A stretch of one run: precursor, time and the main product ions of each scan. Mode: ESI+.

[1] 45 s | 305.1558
m/z:
90.9766; 175.0348; 253.8825; 305.1561
rel. int.:
12; 3; 3; 100

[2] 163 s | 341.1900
m/z:
87.0442; 93.0698; 95.0492; 95.0856; 99.0442; 107.0855; 109.0648; 111.0805; 125.0962; 135.0804; 143.1069; 149.0598; 153.0912; 341.1934
rel. int.:
73; 59; 69; 66; 86; 69; 81; 72; 76; 92; 56; 57; 95; 100

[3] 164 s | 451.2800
m/z:
81.0700; 83.0858; 107.0856; 123.0807; 125.0964; 191.1048; 213.1122; 231.1216; 245.1382; 251.1259; 335.1463; 335.1830; 433.2565; 451.2748
rel. int.:
7; 7; 6; 8; 11; 7; 5; 6; 7; 7; 8; 12; 6; 100

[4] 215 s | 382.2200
m/z:
67.0546; 71.0858; 81.0701; 95.0855; 97.1014; 99.0805; 107.0857; 109.1013; 125.0961; 133.1007; 149.0598; 163.0755; 193.1224; 291.1953
rel. int.:
72; 78; 82; 97; 58; 76; 77; 100; 72; 59; 73; 96; 77; 71

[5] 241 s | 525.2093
m/z:
81.0699; 89.0598; 93.0700; 95.0856; 99.0441; 107.0854; 109.1013; 125.0960; 133.0859; 143.1071; 157.0836; 261.1093; 305.0990; 525.2141
rel. int.:
46; 67; 37; 38; 45; 37; 42; 51; 37; 33; 63; 47; 34; 100

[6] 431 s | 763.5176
m/z:
59.0609; 60.0449; 101.0711; 102.0744
rel. int.:
34; 11; 100; 3

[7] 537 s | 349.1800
m/z:
90.9765; 183.7817; 270.3073; 349.1818
rel. int.:
10; 7; 7; 100

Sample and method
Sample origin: Homo sapiens
MS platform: Q Exactive
Extract: ethanol-water (9:1)
Time: day 3
Method: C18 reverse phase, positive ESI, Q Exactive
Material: feces
